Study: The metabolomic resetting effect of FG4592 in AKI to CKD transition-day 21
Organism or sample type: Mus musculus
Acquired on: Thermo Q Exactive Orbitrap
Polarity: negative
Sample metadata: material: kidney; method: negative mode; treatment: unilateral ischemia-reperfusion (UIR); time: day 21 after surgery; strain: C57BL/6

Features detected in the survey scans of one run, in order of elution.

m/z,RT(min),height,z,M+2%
135.970,9.90,3.1e5,-,-
383.212,9.90,1.1e5,1,-
241.039,9.90,3.6e4,-,-
402.996,9.91,3.4e4,-,-
150.000,9.91,3.0e4,-,-
187.060,9.91,2.9e4,-,-
127.075,9.91,2.8e4,-,-
284.097,9.92,5.5e5,1,4
136.998,9.92,2.8e5,1,-
400.999,9.92,7.9e4,-,-
428.018,9.92,6.4e4,-,-
189.076,9.92,3.1e4,-,-
116.070,9.93,6.7e5,-,-
330.237,9.95,5.9e4,-,-
299.099,9.95,4.3e4,-,-
294.982,9.95,3.2e4,-,-
226.090,9.95,3.0e4,-,-
230.986,9.95,3.0e4,-,-
146.081,9.95,2.7e4,-,-
212.057,9.96,3.9e4,-,-
232.924,9.96,3.9e4,-,-
249.023,9.96,3.1e4,-,-
392.230,9.96,3.0e4,-,-
476.183,9.97,9.7e4,-,-
381.193,9.97,2.7e4,-,-
329.234,9.98,3.0e5,-,-
386.212,9.98,6.3e4,-,-
349.205,9.98,3.3e4,-,-
265.145,9.98,3.2e4,-,-
345.229,9.98,2.8e4,-,-
365.210,9.98,2.7e4,-,-
134.046,9.98,6.0e5,-,-
136.998,9.98,2.6e5,-,-
88.039,9.98,2.0e5,-,-
471.116,9.98,5.7e4,-,-
206.082,9.98,3.4e4,-,-
137.023,10.00,3.2e5,-,-
257.176,10.00,4.0e4,-,-
266.140,10.00,4.0e4,-,-
310.112,10.00,3.9e4,-,-
125.899,10.00,3.1e4,-,-
477.187,10.01,3.7e4,-,-
273.171,10.01,3.1e4,-,-
319.177,10.02,7.2e4,-,-
417.233,10.02,6.0e4,-,-
152.045,10.02,3.0e4,-,-
177.055,10.02,2.8e4,-,-
309.208,10.02,2.6e4,-,-
389.211,10.03,1.7e5,-,-
533.225,10.03,5.3e4,-,-
355.240,10.03,4.9e4,-,-
155.070,10.03,3.7e4,-,-
118.050,10.04,2.6e5,-,-
275.187,10.04,5.6e4,-,-
124.998,10.04,3.9e4,-,-
213.088,10.04,3.0e4,-,-
453.159,10.04,3.0e4,-,-
416.230,10.05,2.3e5,-,-
382.988,10.05,2.6e4,-,-
152.070,10.06,2.7e4,-,-
501.167,10.07,4.6e4,-,-
198.076,10.07,3.1e4,-,-
213.055,10.07,1.0e5,-,-
474.148,10.07,5.8e4,-,-
87.007,10.08,4.2e5,1,-
207.069,10.08,1.2e5,-,-
147.065,10.08,9.3e4,-,-
237.113,10.08,2.9e4,-,-
131.034,10.09,2.4e5,-,-
641.287,10.09,4.0e4,-,-
448.307,10.09,3.3e4,-,-
161.081,10.09,3.3e4,-,-
100.932,10.09,2.9e4,-,-
391.207,10.09,5.1e4,-,-
218.963,10.09,4.8e4,-,-
460.966,10.09,4.7e4,-,-
390.214,10.09,4.6e4,-,-
415.271,10.09,3.4e4,-,-
305.179,10.09,3.2e4,-,-
198.113,10.09,2.7e4,-,-
117.018,10.10,3.0e5,-,-
125.899,10.10,3.9e4,-,-
398.106,10.10,3.4e4,-,-
269.140,10.10,3.3e4,-,-
243.160,10.10,2.7e4,-,-
383.245,10.11,1.2e5,1,-
335.111,10.11,1.1e5,-,-
210.066,10.11,2.9e4,-,-
381.117,10.11,5.6e4,-,-
371.088,10.11,4.3e4,-,-
424.989,10.11,3.3e4,-,-
227.165,10.11,3.1e4,-,-
355.250,10.12,6.9e4,1,-
275.097,10.13,9.3e4,-,-
393.229,10.13,4.4e4,-,-
367.213,10.13,4.3e4,-,-
173.957,10.13,3.7e4,-,-
231.160,10.13,3.3e4,-,-
137.023,10.14,3.3e5,-,-
172.957,10.14,3.1e5,-,-
237.062,10.14,4.1e4,-,-
238.090,10.14,3.1e4,-,-
194.100,10.14,3.1e4,-,-
385.166,10.14,2.7e4,-,-
199.133,10.15,5.5e4,-,-
215.165,10.15,4.2e4,-,-
510.235,10.15,3.9e4,-,-
281.140,10.15,3.5e4,-,-
253.074,10.15,3.2e4,-,-
210.070,10.15,2.9e4,-,-
369.229,10.16,5.2e5,1,3
432.224,10.17,1.3e5,1,-
476.183,10.17,2.4e5,1,-
242.140,10.17,1.1e5,-,-
405.205,10.17,8.1e4,-,-
383.211,10.17,4.1e4,-,-
140.024,10.17,3.4e4,-,-
288.146,10.17,2.9e4,-,-
438.217,10.18,3.3e4,-,-
125.898,10.18,2.7e4,-,-
115.919,10.19,2.6e5,-,-
387.195,10.19,1.3e5,1,40
361.210,10.19,6.0e4,-,-
315.197,10.19,4.8e4,-,-
150.040,10.19,2.9e4,-,-
414.214,10.20,2.6e5,1,-
219.069,10.20,2.8e4,-,-
135.970,10.21,3.0e5,-,-
160.934,10.21,3.4e4,-,-
122.023,10.21,5.1e5,-,-
333.208,10.22,7.4e4,-,-
257.140,10.22,4.1e4,-,-
139.112,10.22,3.1e4,-,-
240.160,10.22,2.8e4,-,-
150.000,10.23,2.7e4,-,-
145.998,10.23,2.6e4,-,-
87.007,10.24,3.8e5,-,-
451.144,10.24,4.8e4,-,-
207.069,10.24,3.8e4,-,-
247.134,10.24,3.1e4,-,-
125.899,10.25,3.5e4,-,-
176.034,10.25,3.2e4,-,-
316.123,10.25,3.1e4,-,-
404.981,10.25,3.0e4,-,-
127.002,10.25,2.8e4,-,-
135.893,10.26,3.2e5,-,-
288.044,10.26,1.9e5,1,-
289.042,10.26,1.5e5,-,-
124.050,10.26,2.9e4,-,-
137.023,10.27,3.1e5,-,-
324.021,10.27,2.0e5,-,-
386.970,10.27,1.4e5,1,19
353.234,10.27,1.3e5,-,-
277.145,10.27,7.6e4,-,-
173.045,10.27,5.3e4,-,-
229.044,10.27,4.4e4,-,-
197.045,10.27,2.8e4,-,-
118.050,10.28,2.7e5,-,-
151.039,10.28,2.0e5,-,-
183.102,10.28,7.5e4,-,-
371.006,10.28,3.3e4,-,-
176.010,10.28,2.9e4,-,-
155.009,10.28,2.9e4,-,-
252.161,10.28,2.8e4,-,-
223.134,10.29,2.6e4,-,-
325.018,10.30,5.3e5,1,9
599.256,10.30,1.6e5,2,-
154.946,10.30,1.4e5,-,-
369.967,10.30,4.0e4,-,-
492.261,10.31,5.8e4,-,-
256.156,10.31,3.7e4,-,-
606.255,10.31,3.6e4,-,-
410.146,10.33,5.6e5,1,-
498.290,10.33,1.2e5,1,-
347.150,10.33,7.2e4,-,-
528.237,10.33,3.2e4,-,-
447.076,10.34,1.1e5,1,-
474.063,10.34,4.8e4,-,-
273.114,10.34,3.2e4,-,-
281.143,10.35,5.5e4,-,-
180.972,10.35,4.7e4,-,-
255.233,10.35,4.2e4,-,-
301.121,10.35,3.4e4,-,-
197.118,10.35,3.4e4,-,-
87.007,10.35,4.1e5,-,-
126.904,10.35,1.7e5,-,-
179.034,10.35,4.4e4,-,-
269.213,10.35,3.7e4,-,-
255.067,10.35,2.8e4,-,-
134.046,10.36,6.0e5,-,-
135.893,10.36,3.6e5,-,-
573.235,10.36,1.1e5,-,-
590.225,10.36,4.5e4,-,-
252.073,10.36,3.7e4,-,-
166.043,10.37,3.9e4,-,-
217.029,10.38,2.9e4,-,-
315.161,10.39,5.8e4,-,-
213.113,10.39,5.2e4,-,-
157.013,10.39,2.6e4,-,-
514.285,10.40,2.4e5,1,-
151.060,10.40,1.6e5,-,-
118.931,10.40,2.6e4,-,-
117.018,10.42,3.0e5,-,-
404.105,10.42,3.6e4,-,-
223.028,10.42,1.9e5,-,-
241.039,10.42,8.1e4,-,-
125.899,10.43,3.9e4,-,-
248.960,10.43,3.5e4,-,-
295.104,10.43,2.6e4,-,-
201.149,10.44,8.4e4,-,-
264.124,10.44,5.8e4,-,-
87.007,10.46,3.8e5,-,-
135.893,10.46,3.7e5,-,-
135.970,10.46,3.5e5,-,-
142.923,10.46,1.5e5,-,-
215.032,10.46,7.5e4,-,-
273.044,10.46,4.2e4,-,-
397.226,10.46,4.1e4,-,-
85.028,10.46,3.2e4,-,-
150.000,10.47,3.1e4,-,-
125.899,10.48,4.4e4,-,-
116.034,10.49,2.5e5,-,-
135.893,10.50,4.4e5,-,-
255.067,10.50,1.6e5,-,-
159.055,10.50,2.8e4,-,-
87.007,10.51,3.7e5,-,-
283.062,10.51,6.5e4,-,-
118.014,10.51,2.6e4,-,-
280.983,10.52,7.5e4,-,-
344.979,10.52,7.2e4,-,-
274.881,10.52,2.7e4,-,-
119.946,10.53,6.9e4,-,-
251.096,10.53,4.7e4,-,-
285.135,10.53,3.6e4,-,-
115.943,10.53,3.5e4,-,-
235.953,10.54,4.9e4,-,-
250.018,10.54,3.1e4,-,-
334.996,10.54,2.9e4,-,-
316.948,10.54,2.8e4,-,-
134.046,10.55,6.3e5,-,-
125.899,10.55,4.3e4,-,-
188.056,10.55,3.3e4,-,-
241.144,10.55,3.1e4,-,-
138.001,10.55,2.7e4,-,-
137.023,10.55,3.0e5,-,-
403.190,10.55,9.1e4,-,-
211.133,10.56,4.5e4,-,-
362.077,10.56,4.1e4,-,-
238.913,10.56,3.5e4,-,-
267.161,10.56,2.7e4,-,-
150.000,10.57,3.3e5,-,-
327.076,10.57,4.1e4,-,-
349.203,10.57,3.1e4,-,-
87.007,10.58,4.0e5,-,-
290.140,10.58,4.0e4,-,-
208.054,10.58,2.9e4,-,-
360.185,10.59,8.5e4,-,-
167.034,10.59,4.7e4,-,-
397.260,10.59,3.3e4,-,-
195.102,10.59,3.1e4,-,-
177.030,10.59,3.0e4,-,-
195.077,10.59,2.7e4,-,-
135.893,10.61,4.5e5,-,-
151.025,10.61,3.2e5,-,-
161.081,10.61,3.1e4,-,-
164.045,10.61,2.8e4,-,-
142.923,10.61,1.8e5,-,-
354.237,10.61,2.7e4,-,-
441.160,10.63,6.0e5,1,-
277.073,10.63,3.6e5,1,-
150.888,10.63,1.7e5,-,-
267.044,10.63,1.7e5,-,-
195.810,10.63,1.5e5,-,-
153.867,10.63,1.1e5,-,-
199.804,10.63,7.2e4,-,-
316.890,10.63,7.1e4,-,-
171.831,10.63,7.0e4,-,-
269.041,10.63,6.8e4,-,-
216.853,10.63,6.1e4,-,-
561.311,10.63,6.0e4,-,-
611.224,10.63,4.2e4,-,-
132.065,10.63,3.2e4,-,-
335.032,10.63,2.7e4,-,-
383.211,10.63,2.7e4,-,-
190.050,10.63,2.7e4,-,-
294.063,10.65,5.9e5,1,5
497.138,10.65,3.5e5,1,15
383.051,10.65,2.0e5,1,-
419.179,10.65,1.7e5,-,-
197.807,10.65,1.6e5,-,-
309.011,10.65,1.5e5,-,-
169.833,10.65,1.3e5,-,-
96.958,10.65,8.8e4,-,-
155.864,10.65,7.1e4,-,-
345.061,10.65,6.8e4,-,-
484.187,10.65,6.7e4,-,-
349.003,10.65,6.4e4,-,-
551.202,10.65,3.6e4,-,-
213.879,10.65,3.5e4,-,-
141.066,10.65,3.5e4,-,-
192.038,10.65,3.2e4,-,-
563.326,10.65,3.1e4,-,-
562.934,10.65,8.6e4,-,-
560.938,10.65,5.6e4,-,-
413.048,10.65,3.4e4,-,-
95.950,10.65,3.2e4,-,-
329.234,10.66,1.6e5,1,-
417.834,10.66,4.2e4,-,-
179.045,10.66,3.3e4,-,-
117.018,10.67,3.2e5,-,-
415.837,10.67,6.2e4,-,-
150.000,10.67,5.5e4,-,-
125.899,10.67,3.7e4,-,-
220.082,10.67,2.9e4,-,-
115.013,10.67,2.8e4,-,-
141.054,10.67,2.6e4,-,-
573.235,10.68,8.5e4,1,-
259.192,10.68,4.6e4,-,-
531.211,10.68,3.7e4,-,-
109.932,10.68,3.7e4,-,-
208.097,10.69,2.8e4,-,-
325.202,10.69,2.7e4,-,-
208.082,10.69,2.6e4,-,-
127.896,10.69,2.6e4,-,-
285.135,10.69,5.2e4,-,-
343.213,10.69,2.8e4,-,-
271.228,10.69,2.8e4,-,-
275.096,10.70,1.3e5,-,-
125.899,10.70,4.8e4,-,-
465.188,10.70,4.5e4,-,-
100.039,10.70,3.1e4,-,-
168.029,10.70,2.6e4,-,-
221.086,10.71,1.4e5,-,-
448.198,10.71,6.0e4,-,-
178.086,10.71,3.2e4,-,-
404.105,10.71,3.0e4,-,-
114.055,10.72,3.5e5,-,-
142.923,10.72,1.6e5,-,-
87.007,10.73,4.3e5,-,-
135.011,10.73,3.1e4,-,-
253.145,10.73,2.9e4,-,-
183.076,10.73,2.9e4,-,-
280.983,10.73,2.8e4,-,-
295.104,10.73,2.7e4,-,-
124.039,10.74,3.5e5,-,-
136.998,10.74,3.5e5,-,-
383.127,10.74,3.2e5,1,30
410.146,10.74,1.8e5,1,-
347.150,10.74,9.4e4,-,-
315.161,10.74,6.1e4,-,-
447.076,10.74,5.9e4,-,-
273.884,10.74,5.4e4,-,-
169.014,10.74,3.7e4,-,-
152.001,10.74,3.2e4,-,-
152.028,10.74,3.0e4,-,-
201.124,10.74,2.7e4,-,-
118.050,10.75,3.1e5,-,-
166.017,10.75,3.0e4,-,-
184.097,10.75,2.6e4,-,-
125.898,10.76,3.8e4,-,-
135.893,10.77,4.5e5,-,-
371.208,10.77,7.0e4,-,-
329.115,10.77,6.5e4,-,-
206.067,10.77,2.8e4,-,-
318.063,10.78,3.6e4,-,-
176.046,10.78,3.3e4,-,-
368.093,10.78,3.1e4,-,-
124.998,10.78,2.9e4,-,-
278.982,10.79,2.9e4,-,-
135.970,10.80,3.8e5,-,-
235.097,10.80,2.8e4,-,-
291.145,10.81,3.3e4,-,-
189.030,10.81,2.6e4,-,-
281.117,10.82,6.5e4,-,-
174.886,10.82,3.9e4,-,-
226.966,10.82,3.8e4,-,-
269.087,10.82,3.3e4,-,-
341.074,10.82,3.2e4,-,-
208.054,10.82,3.0e4,-,-
241.145,10.82,2.9e4,-,-
145.061,10.82,2.6e4,-,-
375.182,10.84,6.1e5,1,-
475.107,10.84,6.1e5,1,-
135.893,10.84,5.4e5,-,-
122.023,10.84,5.1e5,-,-
117.018,10.84,3.3e5,-,-
137.023,10.84,3.3e5,-,-
323.021,10.84,2.7e5,1,42
301.145,10.84,2.2e5,-,-
129.054,10.84,2.1e5,-,-
169.833,10.84,1.7e5,-,-
167.836,10.84,1.4e5,-,-
119.946,10.84,8.8e4,-,-
105.298,10.84,6.8e4,-,-
125.899,10.84,6.6e4,-,-
136.862,10.84,6.1e4,-,-
502.094,10.84,5.5e4,-,-
218.949,10.84,5.1e4,-,-
145.097,10.84,4.7e4,-,-
437.108,10.84,4.7e4,-,-
